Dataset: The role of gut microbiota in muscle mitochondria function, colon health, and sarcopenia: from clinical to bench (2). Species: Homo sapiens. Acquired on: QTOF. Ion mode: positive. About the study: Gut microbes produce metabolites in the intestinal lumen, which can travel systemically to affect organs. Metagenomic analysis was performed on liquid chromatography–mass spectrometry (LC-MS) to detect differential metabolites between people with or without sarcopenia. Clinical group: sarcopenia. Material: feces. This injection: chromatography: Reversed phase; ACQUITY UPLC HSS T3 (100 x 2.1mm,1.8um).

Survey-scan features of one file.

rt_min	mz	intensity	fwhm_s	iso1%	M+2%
3.46	137.1	4.1e2	3	-	-
3.47	177.9	4.2e2	29	-	-
3.47	125.0	3.9e2	8	-	-
3.47	199.1	3.9e2	7	-	-
3.48	153.1	4.2e2	8	-	-
3.48	259.9	4.1e2	7	-	-
3.48	137.1	2.3e2	3	-	-
3.49	293.1	7.4e2	4	-	-
3.49	243.1	3.8e2	10	-	-
3.49	85.1	3.3e2	4	-	-
3.50	193.1	3.0e2	14	-	-
3.51	265.1	9.8e2	12	-	-
3.51	281.1	7.2e2	8	-	-
3.51	495.3	3.4e2	4	-	-
3.51	191.1	3.2e2	7	-	-
3.51	209.1	1.3e3	6	-	-
3.51	541.3	3.6e2	2	-	-
3.51	153.1	3.5e2	2	-	-
3.52	170.1	9.8e2	3	-	-
3.52	291.1	9.5e2	3	-	-
3.52	245.2	7.3e2	3	-	-
3.52	210.1	7.0e2	4	-	-
3.52	175.0	5.5e2	26	-	-
3.52	230.0	3.6e2	3	-	-
3.53	225.1	1.2e3	30	-	-
3.53	192.1	6.6e2	2	-	-
3.53	283.2	5.5e2	11	-	-
3.53	81.1	5.1e2	7	-	-
3.53	321.1	3.0e2	16	-	-
3.54	146.1	1.0e3	3	-	-
3.54	165.1	7.8e2	31	-	-
3.54	263.1	5.1e2	9	-	-
3.55	257.2	4.6e2	4	-	-
3.55	141.0	4.1e2	35	-	-
3.55	253.1	5.0e2	14	-	-
3.55	125.1	3.0e2	5	-	-
3.56	253.1	8.9e2	5	-	-
3.56	323.2	8.0e2	3	-	-
3.56	191.1	7.1e2	3	-	-
3.56	85.1	5.8e2	4	-	-
3.56	149.1	4.9e2	10	-	-
3.56	107.1	4.5e2	19	-	-
3.56	213.1	3.4e2	24	-	-
3.56	163.1	3.4e2	5	-	-
3.56	274.2	3.3e2	14	-	-
3.57	199.1	4.0e2	8	-	-
3.57	71.0	3.2e2	4	-	-
3.58	344.3	9.8e2	5	-	-
3.58	181.1	7.3e2	9	-	-
3.58	153.1	5.2e2	5	-	-
3.58	295.1	3.9e2	5	-	-
3.59	141.1	3.7e2	2	-	-
3.59	139.1	3.4e2	17	-	-
3.60	283.1	5.2e2	27	-	-
3.60	137.0	3.5e2	5	-	-
3.60	267.1	9.6e2	4	-	-
3.60	271.1	5.4e2	4	-	-
3.60	195.1	5.0e2	11	-	-
3.60	295.1	4.3e2	3	-	-
3.60	85.1	3.9e2	5	-	-
3.60	126.0	2.7e2	3	-	-
3.61	453.3	1.3e3	3	-	-
3.61	332.2	1.1e3	4	-	-
3.61	239.1	1.0e3	11	-	-
3.61	87.0	8.4e2	38	-	-
3.61	475.3	6.1e2	3	-	-
3.61	215.1	3.3e2	3	-	-
3.61	259.9	2.9e2	3	-	-
3.62	354.2	8.6e2	3	-	-
3.62	81.1	6.7e2	3	-	-
3.62	146.1	3.1e2	6	-	-
3.63	240.2	6.3e2	4	-	-
3.63	126.1	5.8e2	3	-	-
3.63	314.2	5.2e2	5	-	-
3.63	111.1	4.0e2	30	-	-
3.63	137.1	4.0e2	4	-	-
3.64	211.1	8.2e2	14	-	-
3.64	360.2	6.4e2	4	-	-
3.64	94.0	4.5e2	31	-	-
3.64	72.0	3.3e2	12	-	-
3.65	271.2	8.3e2	2	-	-
3.65	207.1	7.6e2	43	-	-
3.65	241.1	6.5e2	18	-	-
3.65	320.2	6.3e2	2	-	-
3.65	109.1	6.1e2	38	-	-
3.65	325.2	6.1e2	3	-	-
3.65	107.1	5.0e2	48	-	-
3.65	195.1	2.8e2	5	-	-
3.65	600.4	8.7e2	3	-	-
3.65	181.1	8.7e2	5	-	-
3.65	127.1	4.8e2	7	-	-
3.65	125.1	4.0e2	7	-	-
3.65	622.4	3.5e2	2	-	-
3.66	182.1	5.3e2	5	-	-
3.66	199.1	5.0e2	5	-	-
3.66	347.2	4.9e2	5	-	-
3.66	97.1	4.8e2	53	-	-
3.66	91.1	4.2e2	28	-	-
3.66	141.1	3.9e2	14	-	-
3.66	164.1	3.6e2	3	-	-
3.67	210.1	1.2e3	3	-	-
3.67	110.1	1.1e3	4	-	-
3.67	205.1	5.2e2	10	-	-
3.67	169.1	3.6e2	22	-	-
3.68	281.1	1.1e3	24	-	-
3.68	251.1	9.1e2	6	-	-
3.68	283.2	6.8e2	7	-	-
3.68	214.1	6.1e2	2	-	-
3.68	345.1	5.5e2	4	-	-
3.68	77.0	3.8e2	14	-	-
3.69	81.1	8.4e2	7	-	-
3.69	95.0	6.6e2	56	-	-
3.69	295.2	6.5e2	8	-	-
3.69	280.1	5.4e2	6	-	-
3.69	151.1	5.1e2	18	-	-
3.69	155.1	3.9e2	21	-	-
3.69	229.1	3.5e2	3	-	-
3.69	165.1	2.9e2	3	-	-
3.70	412.1	8.3e2	4	-	-
3.70	126.1	6.2e2	3	-	-
3.70	193.1	4.4e2	13	-	-
3.70	133.1	4.0e2	17	-	-
3.70	265.1	9.3e2	6	-	-
3.70	251.1	7.3e2	6	-	-
3.70	86.1	5.0e2	4	-	-
3.70	53.0	3.2e2	10	-	-
3.70	243.1	3.1e2	5	-	-
3.70	194.0	3.0e2	4	-	-
3.71	126.1	1.0e3	2	-	-
3.71	208.1	4.4e2	3	-	-
3.71	195.1	4.2e2	24	-	-
3.72	325.2	5.7e2	4	-	-
3.72	83.1	3.1e2	4	-	-
3.73	613.3	8.6e2	2	-	-
3.73	127.1	4.6e2	3	-	-
3.73	98.1	4.5e2	2	-	-
3.73	334.2	4.4e2	3	-	-
3.74	125.1	4.2e2	4	-	-
3.74	71.0	3.9e2	6	-	-
3.74	297.2	3.9e2	13	-	-
3.75	395.2	8.3e2	3	-	-
3.75	151.1	4.7e2	19	-	-
3.75	373.2	3.1e2	4	-	-
3.75	221.1	9.8e2	36	-	-
3.75	347.2	3.9e2	4	-	-
3.75	70.0	3.8e2	26	-	-
3.76	225.1	7.8e2	51	-	-
3.76	127.1	4.9e2	4	-	-
3.76	121.1	3.5e2	23	-	-
3.76	131.9	3.3e2	2	-	-
3.76	299.1	2.5e2	3	-	-
3.78	266.1	1.2e3	5	-	-
3.78	355.2	3.3e2	2	-	-
3.78	363.2	2.8e2	3	-	-
3.79	339.2	1.1e3	3	-	-
3.79	251.2	1.1e3	3	-	-
3.79	361.2	8.7e2	2	-	-
3.79	155.1	7.6e2	10	-	-
3.79	372.2	5.4e2	3	-	-
3.79	125.1	4.5e2	2	-	-
3.80	193.1	3.7e2	7	-	-
3.80	74.9	3.3e2	5	-	-
3.80	267.1	1.3e3	9	-	-
3.80	191.1	3.7e2	13	-	-
3.81	223.1	1.1e3	35	-	-
3.81	295.1	8.1e2	2	-	-
3.81	105.0	7.1e2	54	-	-
3.81	137.1	3.8e2	14	-	-
3.81	107.1	3.8e2	6	-	-
3.81	132.0	3.0e2	2	-	-
3.83	652.4	1.2e3	3	-	-
3.83	172.1	8.0e2	14	-	-
3.83	657.4	5.5e2	2	-	-
3.83	85.1	5.0e2	4	-	-
3.83	230.1	5.0e2	3	-	-
3.83	125.1	4.1e2	4	-	-
3.84	181.1	1.1e3	10	-	-
3.85	288.2	4.1e2	6	-	-
3.85	163.1	3.8e2	29	-	-
3.85	169.1	3.7e2	34	-	-
3.85	378.2	2.7e2	2	-	-
3.85	214.1	6.2e2	4	-	-
3.85	71.0	3.9e2	4	-	-
3.86	258.2	9.7e2	5	-	-
3.86	339.2	8.0e2	3	-	-
3.86	274.2	3.1e2	8	-	-
3.86	72.0	2.7e2	4	-	-
3.87	155.1	8.4e2	4	-	-
3.88	241.1	1.1e3	24	-	-
3.88	291.1	8.4e2	3	-	-
3.88	95.1	7.2e2	47	-	-
3.88	321.2	3.6e2	11	-	-
3.89	295.2	8.1e2	5	-	-
3.89	263.0	6.0e2	52	-	-
3.89	296.1	4.4e2	5	-	-
3.89	107.1	3.9e2	3	-	-
3.90	268.2	1.3e3	3	-	-
3.90	211.1	5.0e2	5	-	-
3.90	243.1	2.8e2	12	-	-
3.90	290.1	7.6e2	2	-	-
